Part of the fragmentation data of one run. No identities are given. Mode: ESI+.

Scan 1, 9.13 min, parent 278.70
main peaks [over 10%]: 148.90 149.73 166.68 204.50 233.89 250.49 263.37 264.51 265.14 278.42
other peaks [up to 10%]: 138.94 164.01 183.92 213.56 216.61 218.84 238.24 242.56 245.79 259.63

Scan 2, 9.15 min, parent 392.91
main peaks [over 10%]: 148.93 149.98 166.70 167.69 260.69 278.70 279.69
other peaks [up to 10%]: 150.98 261.66

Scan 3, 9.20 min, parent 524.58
main peaks [over 10%]: 329.91 360.16 378.48 389.48 396.04 409.94 416.85 420.33 423.59 435.89 446.15 467.07 479.99 480.97 494.16 507.64
other peaks [up to 10%]: 363.95 461.89

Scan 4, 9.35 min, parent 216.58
main peaks [over 10%]: 128.93 160.32 180.92 183.82 188.18 198.69 200.14 214.24
other peaks [up to 10%]: 110.66 146.66 170.69 188.81 198.02 202.74

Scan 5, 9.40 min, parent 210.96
main peaks [over 10%]: 96.70 148.80 164.88 166.82 182.86 196.54 210.83
other peaks [up to 10%]: 69.67 84.67 86.66 94.31 106.73 122.94 137.48 149.86 151.91 168.76 174.69 178.64 181.79 192.02 192.66 193.36 195.22 197.66

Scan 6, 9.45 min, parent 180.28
main peaks [over 10%]: 137.64 152.03 162.68 166.61
other peaks [up to 10%]: 72.74 134.63 152.74 161.87 165.61

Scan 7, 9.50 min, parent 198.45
main peaks [over 10%]: 69.80 80.89 82.71 85.71 98.79 100.88 112.96 113.78 119.51 120.84 123.89 132.81 153.63 161.11 163.01 165.94 166.71 179.75 180.93 183.28 184.46
other peaks [up to 10%]: 138.90

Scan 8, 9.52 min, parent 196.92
main peaks [over 10%]: 69.68 108.63 112.96 152.84 163.67 164.67 168.91 178.70 182.54 197.10
other peaks [up to 10%]: 90.57 113.82 179.84 181.34

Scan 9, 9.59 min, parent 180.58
main peaks [over 10%]: 95.79 106.72 119.85 122.78 134.76 138.63 147.82 148.65 152.61 162.72 163.36 165.41 166.36 180.86
other peaks [up to 10%]: 104.87 161.35

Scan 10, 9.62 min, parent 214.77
main peaks [over 10%]: 85.88 140.48 157.58 168.56 169.46 172.80 180.76 182.43 196.70 204.48
other peaks [up to 10%]: 96.91 100.84 126.71 145.75 158.78 171.75 200.53

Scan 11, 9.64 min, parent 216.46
main peaks [over 10%]: 112.95 125.48 127.50 147.60 181.09 183.56 197.97 198.88 201.23
other peaks [up to 10%]: 156.55 169.57

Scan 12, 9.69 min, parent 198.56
main peaks [over 10%]: 68.76 113.80 114.84 142.96 165.52 166.64 169.76 177.80 179.22 180.84 184.53 186.52 198.72
other peaks [up to 10%]: 84.74 85.82 98.88 109.99 120.42 122.92 151.76 152.53 155.60 162.64 164.21 168.85 170.95 180.06 183.42 188.02

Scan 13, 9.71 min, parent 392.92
main peaks [over 10%]: 148.92 149.94 166.65 167.80 261.43 278.60 279.70
other peaks [up to 10%]: 112.65 260.36

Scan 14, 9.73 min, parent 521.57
main peaks [over 10%]: 164.80 278.03 279.51 301.72 305.45 351.48 352.50 365.99 372.63 381.74 395.51 409.61 420.82 426.33 460.89 461.86 490.04 490.68 498.52 503.60 504.51 512.40
other peaks [up to 10%]: 226.96 243.08 297.75 413.74 486.41

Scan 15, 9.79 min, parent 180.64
main peaks [over 10%]: 104.87 106.18 120.18 124.54 134.76 144.04 147.55 148.81 152.71 162.67 166.26 178.82 180.97
other peaks [up to 10%]: 96.85 103.72 110.78 122.40 137.04 137.65 153.76 154.84

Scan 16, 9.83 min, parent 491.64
main peaks [over 10%]: 266.59 340.24 363.93 378.80 379.69 435.44 468.18 473.46
other peaks [up to 10%]: 243.71 291.94 349.84 377.96 396.71 408.51 409.84 477.27 481.51 482.96

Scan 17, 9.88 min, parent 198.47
main peaks [over 10%]: 85.71 99.73 108.67 112.67 114.08 124.90 139.25 140.34 153.85 162.77 166.06 166.84 168.03 169.08 179.94 181.70 182.64 183.64 184.44
other peaks [up to 10%]: 125.94 180.89

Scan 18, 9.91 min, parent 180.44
main peaks [over 10%]: 85.82 104.55 120.78 122.75 148.51 151.75 152.79 162.74
other peaks [up to 10%]: 94.39 97.70 112.66 140.17

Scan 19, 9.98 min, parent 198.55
main peaks [over 10%]: 69.78 85.77 112.97 114.01 114.77 120.86 151.04 152.75 157.03 162.77 166.67 170.90 179.65 181.06 184.02 184.66 198.84
other peaks [up to 10%]: 94.83 110.72 138.34 165.50 170.26 183.17

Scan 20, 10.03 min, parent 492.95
main peaks [over 10%]: 242.53 268.60 286.42 374.91 379.29 379.92 380.64 396.17 397.37 398.23 411.38 412.16 418.62 424.05 451.09 492.92
other peaks [up to 10%]: 181.73 240.60 254.57 256.56 266.63 280.01 284.83 292.58 299.63 300.32 307.63 311.89 360.62 377.98 392.91 395.19 446.76 463.76

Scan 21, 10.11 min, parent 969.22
main peaks [over 10%]: 489.22 537.90 549.98 562.01 602.35 667.22 678.82 715.21 735.25 772.10 842.00 855.92 898.32 901.17 907.67 941.28 951.17
other peaks [up to 10%]: 361.93 422.58 499.22 512.20 539.90 540.88 608.34 611.29 670.19 729.09 860.87 863.82 870.10 925.36

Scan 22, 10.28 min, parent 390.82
main peaks [over 10%]: 148.92 166.64 260.38 278.67
other peaks [up to 10%]: 112.49

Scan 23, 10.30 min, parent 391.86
main peaks [over 10%]: 148.93 166.68 260.44 278.63
other peaks [up to 10%]: 112.67 259.71

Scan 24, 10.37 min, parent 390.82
main peaks [over 10%]: 148.90 166.67 260.43 278.61

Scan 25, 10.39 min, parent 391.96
main peaks [over 10%]: 148.91 166.67 260.29 278.68
other peaks [up to 10%]: 279.62

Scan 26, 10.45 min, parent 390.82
main peaks [over 10%]: 148.90 166.69 260.41 278.69
other peaks [up to 10%]: 277.96

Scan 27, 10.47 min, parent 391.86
main peaks [over 10%]: 148.93 166.69 260.56 278.68
other peaks [up to 10%]: 259.95

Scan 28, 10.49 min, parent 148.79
main peaks [over 10%]: 92.55 115.89 116.52 120.67 129.87 134.45 148.39
other peaks [up to 10%]: 104.77 132.31 138.54

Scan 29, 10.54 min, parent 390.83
main peaks [over 10%]: 148.91 166.70 260.31 278.64
other peaks [up to 10%]: 112.67

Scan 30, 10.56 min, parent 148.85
main peaks [over 10%]: 116.53 129.67 134.55 148.76
other peaks [up to 10%]: 106.80 120.70 130.63 138.56

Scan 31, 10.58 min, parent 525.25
main peaks [over 10%]: 243.91 354.79 356.77 378.84 394.00 435.93 449.54 506.78 511.70
other peaks [up to 10%]: 226.90 395.08 396.22 408.62 417.92 426.90 457.25 469.11 494.79 495.74

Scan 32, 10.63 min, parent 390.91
main peaks [over 10%]: 148.93 166.67 260.39 278.70

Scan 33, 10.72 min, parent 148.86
main peaks [over 10%]: 86.65 101.60 116.60 120.73 130.61 134.46 148.78
other peaks [up to 10%]: 72.67 129.53 138.47

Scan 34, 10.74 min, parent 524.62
main peaks [over 10%]: 243.85 304.57 357.10 367.49 379.08 451.17 452.78 469.59 477.09 495.67 510.35 515.90
other peaks [up to 10%]: 225.97 226.79 254.41 270.74 280.90 315.09 394.96 397.23 410.65 454.44 461.26 483.17 507.92 524.88

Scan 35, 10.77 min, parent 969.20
main peaks [over 10%]: 488.97 538.15 549.98 578.29 607.99 642.15 715.15 729.97 735.25 754.24 772.30 802.63 843.44 856.14 901.30 941.34
other peaks [up to 10%]: 495.14 580.46 588.33 599.41 602.40 608.95 617.76 621.16 625.46 667.42 679.11 701.27 729.17 731.86 779.96 784.14 830.13 842.40 925.27 939.85

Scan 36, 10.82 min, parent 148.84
main peaks [over 10%]: 104.79 116.62 134.47 148.72
other peaks [up to 10%]: 101.84 106.73 120.82 129.93 130.60 138.65

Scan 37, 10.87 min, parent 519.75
main peaks [over 10%]: 307.53 321.09 329.83 334.64 348.73 349.39 367.16 406.58 407.68 414.90 425.49 431.93 449.54 459.89 473.70 488.08 490.84 502.03 508.98 520.07
other peaks [up to 10%]: 298.51 428.87 438.88 463.31 465.17 466.90 500.68 504.63

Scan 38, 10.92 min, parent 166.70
main peaks [over 10%]: 134.13 134.76 152.48 166.61
other peaks [up to 10%]: 124.74 138.89 148.83 151.37

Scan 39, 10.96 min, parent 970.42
main peaks [over 10%]: 490.34 495.05 495.93 550.44 603.06 609.10 627.94 688.11 715.16 716.09 735.00 736.15 761.20 772.35 773.35 872.14 902.22 903.60 942.30
other peaks [up to 10%]: 411.03 482.32 489.09 538.28 539.05 551.35 579.81 581.16 623.09 655.06 659.23 674.28 756.79 785.18 914.06 926.48 929.84

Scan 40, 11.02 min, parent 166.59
main peaks [over 10%]: 119.90 134.59 148.83 152.52 166.57
other peaks [up to 10%]: 109.51 138.84 151.53

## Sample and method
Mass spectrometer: LCQ Advantage
This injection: treatment: taurolithocholic acid (TLCA); run type: medium control
Title: Biofilm inhibitor taurolithocholic acid alters colony morphology, specialized metabolism, and virulence of Pseudomonas aeruginosa
Keywords: Bile acids, biofilms, taurolithocholic acid
